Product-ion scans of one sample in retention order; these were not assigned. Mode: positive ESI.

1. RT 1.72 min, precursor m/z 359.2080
strong (>30%): 97.0796 103.0561 107.0523 211.1484
medium (5-30%): 77.0395 98.0857 109.0792 154.0747 168.0828 245.1339

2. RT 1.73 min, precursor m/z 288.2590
strong (>30%): 88.0792
medium (5-30%): 74.0544 74.0650 103.0681 109.0721 115.0572 130.0679 154.0759 169.1316 242.2547

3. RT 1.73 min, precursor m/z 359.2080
strong (>30%): 97.0795 211.1497
medium (5-30%): 79.0588 103.0577 104.0588 107.0489 153.0683 165.1440 244.9528 245.1320

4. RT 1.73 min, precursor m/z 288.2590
strong (>30%): 88.0792
medium (5-30%): 89.0829 91.0551 115.0589 117.0738 130.0726 155.0879 229.8818 242.2576 288.2586

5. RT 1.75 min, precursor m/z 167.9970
strong (>30%): 109.0153 115.0588 135.0171 136.0246
medium (5-30%): 77.0416 104.0575 110.0197 113.0425 117.0630 128.0648

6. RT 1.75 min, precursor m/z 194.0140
strong (>30%): 107.0530 115.0562 122.0101 138.9553 140.0525 165.9823 168.0707 194.0130
medium (5-30%): 136.0258 156.9648

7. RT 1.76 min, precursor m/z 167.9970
strong (>30%): 77.0430 108.0051 109.0147 115.0531 124.0246 135.0177 136.0222
medium (5-30%): 73.9447 149.9819 168.0004

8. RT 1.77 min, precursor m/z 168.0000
strong (>30%): 80.0518 92.0534 108.0067 109.0148 135.0189 136.0243
medium (5-30%): 94.0478 110.0223 115.0612 128.0681

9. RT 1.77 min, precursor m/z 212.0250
strong (>30%): 135.0180 136.0247 167.9973
medium (5-30%): 92.0533 108.0060 109.0140 110.0213 124.0255 165.9814 168.9979

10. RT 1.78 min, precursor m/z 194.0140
strong (>30%): 165.9812
medium (5-30%): 108.0055 109.0096 115.0571 135.0154 138.9562 140.0516 167.0645 169.0767 194.0153

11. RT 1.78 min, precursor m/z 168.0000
strong (>30%): 135.0178
medium (5-30%): 80.0525 89.0391 92.0516 108.0062 109.0156 115.0573 136.0245 141.0512 168.0001

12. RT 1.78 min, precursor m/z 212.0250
strong (>30%): 135.0168 136.0236 167.9976
medium (5-30%): 92.0517 108.0073 109.0141 110.0214 124.0242 165.9829 169.0013

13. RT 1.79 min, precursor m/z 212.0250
strong (>30%): 135.0168 136.0248 167.9976
medium (5-30%): 92.0527 108.0077 109.0141 124.0262 140.0533 165.9823 167.0665

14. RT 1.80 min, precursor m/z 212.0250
strong (>30%): 135.0178 136.0250 167.9977
medium (5-30%): 92.0523 109.0112 115.0576 124.0263 130.0722 140.0522 165.9820

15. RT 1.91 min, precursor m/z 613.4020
strong (>30%): 107.0525 138.1317 244.1748 357.2589
medium (5-30%): 136.1136 152.1462 194.1946 245.1767 258.1873 358.2672

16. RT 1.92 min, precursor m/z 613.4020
strong (>30%): 107.0531 138.1313 357.2601
medium (5-30%): 152.1463 244.1761 251.2218 358.2615
weak (<5%): 136.1152 229.1599 359.2621

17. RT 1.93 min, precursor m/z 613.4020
strong (>30%): 107.0529 138.1313 244.1722 357.2612
medium (5-30%): 152.1488 229.1587 258.1887 358.2680
weak (<5%): 194.1912 359.2649

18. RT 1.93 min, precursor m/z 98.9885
strong (>30%): 62.9664 80.9768
medium (5-30%): 82.9820
weak (<5%): 74.0207

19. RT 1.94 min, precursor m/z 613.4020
strong (>30%): 107.0518 138.1313 357.2608
medium (5-30%): 152.1463 194.1948 244.1752 251.2146 258.1920 358.2652
weak (<5%): 136.1158

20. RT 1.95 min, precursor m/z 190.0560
strong (>30%): 89.0419 116.0532 144.0484
medium (5-30%): 90.0445 117.0556 145.0510 162.0589

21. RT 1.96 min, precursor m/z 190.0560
strong (>30%): 89.0417 116.0529 144.0485
medium (5-30%): 90.0443 117.0564 145.0525 162.0596

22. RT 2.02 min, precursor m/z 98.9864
strong (>30%): 62.9657 80.9766
medium (5-30%): 98.9845
weak (<5%): 75.0290

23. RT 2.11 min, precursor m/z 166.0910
strong (>30%): 77.0422 103.0576 120.0832
medium (5-30%): 91.0596 93.0715 96.9639 115.0599 118.0741 121.0937 140.0592

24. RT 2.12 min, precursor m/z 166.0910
strong (>30%): 77.0419 91.0584 103.0587 120.0826
medium (5-30%): 79.0590 84.9448 96.9599 104.0636 129.0858 147.0685

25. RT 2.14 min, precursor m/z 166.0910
strong (>30%): 103.0569 120.0843
medium (5-30%): 77.0427 79.0580 80.0630 91.0573 92.0618 104.0658 115.0608 139.0606

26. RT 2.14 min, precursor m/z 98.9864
strong (>30%): 80.9767
medium (5-30%): 62.9669 76.0361 77.0430 84.0943 98.9884

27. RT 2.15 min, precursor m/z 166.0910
strong (>30%): 77.0405 103.0582
medium (5-30%): 79.0544 83.9336 102.0495 104.0540 108.0560 115.0543 120.0839 140.0548

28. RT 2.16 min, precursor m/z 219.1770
strong (>30%): 105.0721 119.0913 133.1022 145.1083 203.1502
medium (5-30%): 77.0423 107.0861 116.0632 117.0731 147.0831

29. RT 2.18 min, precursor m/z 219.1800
strong (>30%): 91.0569 105.0754 128.0630 145.1066 203.1485 219.1814
medium (5-30%): 119.0900 131.0903 133.0990 135.0813

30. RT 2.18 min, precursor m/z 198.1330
strong (>30%): 91.0565 138.9579 156.9637
medium (5-30%): 72.9419 83.0888 106.9441 120.9508 139.9575 140.0527 140.9503

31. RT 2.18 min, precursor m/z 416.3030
strong (>30%): 203.1478 219.1795
medium (5-30%): 204.1516 220.1832
weak (<5%): 91.0581 121.1040 133.1033

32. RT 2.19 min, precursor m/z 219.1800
strong (>30%): 91.0574 105.0744 117.0705 119.0908 121.1045 128.0621 129.0722 133.1068 203.1485 219.1814

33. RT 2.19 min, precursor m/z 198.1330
strong (>30%): 91.0582
medium (5-30%): 113.9653 115.0635 118.0647 129.0758 138.9548 140.9614 154.0679 156.9669 185.0789

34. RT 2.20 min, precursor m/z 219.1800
strong (>30%): 91.0572 105.0736 115.0560 117.0751 119.0897 121.1035 131.0892 133.1041 145.1057 203.1465

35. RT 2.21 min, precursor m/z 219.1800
strong (>30%): 79.0569 91.0574 105.0724 107.0870 119.0891 121.1041 145.1044 203.1434 219.1790
medium (5-30%): 103.0566

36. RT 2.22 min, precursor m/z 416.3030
strong (>30%): 203.1479 219.1796
medium (5-30%): 220.1822
weak (<5%): 91.0576 121.1043 133.1048 204.1517

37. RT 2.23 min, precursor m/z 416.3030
strong (>30%): 203.1478 219.1796
medium (5-30%): 91.0575 220.1824
weak (<5%): 121.1049 204.1524

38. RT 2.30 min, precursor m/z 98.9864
strong (>30%): 62.9650 80.9760
medium (5-30%): 81.0400

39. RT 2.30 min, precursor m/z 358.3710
strong (>30%): 358.3750
medium (5-30%): 103.0490 106.0854 107.0483 132.0803 224.0724 259.9036 267.2695 269.1045 309.0589

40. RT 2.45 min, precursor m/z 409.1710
strong (>30%): 356.8712 409.1740
medium (5-30%): 130.0647 165.0644 182.0654 279.1428 280.1374 338.8486 339.8601 340.8531

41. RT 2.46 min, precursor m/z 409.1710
strong (>30%): 338.8610 409.1679
medium (5-30%): 147.0571 149.0809 154.1623 279.1352 280.1428 289.1088 349.1173 356.8647

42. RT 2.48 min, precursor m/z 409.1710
strong (>30%): 409.1684
medium (5-30%): 279.1420 338.8645 356.8702
weak (<5%): 110.1010 164.0653 289.1173 293.8028 340.8512 345.0750

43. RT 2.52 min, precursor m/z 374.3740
strong (>30%): 88.0752 326.3470
medium (5-30%): 88.0854 89.0852 107.0514 118.0903 130.0640 170.1520 172.0777 254.0238

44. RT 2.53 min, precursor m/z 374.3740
strong (>30%): 88.0788 118.0892 326.3501
medium (5-30%): 89.0803 136.0464 217.0481 254.2501 278.8982 289.8319 327.3488

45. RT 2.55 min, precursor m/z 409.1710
strong (>30%): 409.1691
medium (5-30%): 338.8586 356.8687
weak (<5%): 148.0908 165.0686 218.1207 278.8915 316.8386 340.8469 374.8757

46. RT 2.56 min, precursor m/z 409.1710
strong (>30%): 338.8542 409.1681
medium (5-30%): 131.0802 146.0587 164.0828 209.1308 233.1249 289.1150 356.8685 357.8734

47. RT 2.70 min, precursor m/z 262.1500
strong (>30%): 246.1168 247.1245 262.1491
medium (5-30%): 186.0963 187.1040 202.1302 203.1344 232.1009
weak (<5%): 188.1065 206.0859

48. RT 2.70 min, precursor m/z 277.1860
strong (>30%): 179.1098 235.1762
medium (5-30%): 91.0588 119.0891 133.9137 150.9182 167.9243 180.1130 219.1403 236.1768

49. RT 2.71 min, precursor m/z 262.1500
strong (>30%): 246.1183 247.1244
medium (5-30%): 146.0994 186.0958 187.1015 203.1347 232.1015 248.1243 262.1481
weak (<5%): 202.1329

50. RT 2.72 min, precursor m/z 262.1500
strong (>30%): 246.1176 247.1239 262.1506
medium (5-30%): 186.0952 187.1019 188.1115 203.1355 232.1015
weak (<5%): 146.0658 202.1287

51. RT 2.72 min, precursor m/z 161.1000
strong (>30%): 77.0418 91.0575 103.0575 105.0739 115.0581 121.0689 127.0581 131.0525 145.0681 146.0762

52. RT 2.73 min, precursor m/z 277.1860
strong (>30%): 179.1114 235.1736
medium (5-30%): 91.0569 123.0466 133.9159 159.0842 180.1146 217.1617 219.1438 236.1777

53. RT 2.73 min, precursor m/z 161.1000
strong (>30%): 77.0413 91.0575 103.0575 105.0731 115.0571 121.0678 128.0657 131.0533 145.0678 146.0747

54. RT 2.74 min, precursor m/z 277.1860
strong (>30%): 179.1103 235.1739
medium (5-30%): 123.0456 163.0800 180.1138 217.1645 219.1395 236.1776
weak (<5%): 131.0905 132.9078

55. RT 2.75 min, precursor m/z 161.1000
strong (>30%): 77.0420 91.0577 103.0575 105.0738 115.0575 117.0734 121.0679 131.0528 145.0692 146.0760

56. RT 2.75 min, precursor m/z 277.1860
strong (>30%): 179.1107 235.1742
medium (5-30%): 91.0566 123.0469 131.0889 163.0788 180.1137 217.1620 219.1426 236.1780

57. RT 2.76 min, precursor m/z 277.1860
strong (>30%): 179.1108 235.1741
medium (5-30%): 123.0483 129.0731 131.0907 133.9135 180.1151 217.1622 219.1437 236.1789

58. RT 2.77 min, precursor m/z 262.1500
strong (>30%): 246.1182
medium (5-30%): 186.0953 187.1024 203.1366 232.1016 247.1247 262.1493
weak (<5%): 146.0655 146.0999 206.0844

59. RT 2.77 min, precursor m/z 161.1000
strong (>30%): 77.0416 91.0565 103.0572 105.0730 115.0579 121.0667 131.0533 145.0694 146.0762
medium (5-30%): 128.0648

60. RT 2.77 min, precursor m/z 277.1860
strong (>30%): 179.1112 235.1751
medium (5-30%): 123.0457 131.0893 159.0833 163.0791 180.1141 217.1645 219.1448 236.1775
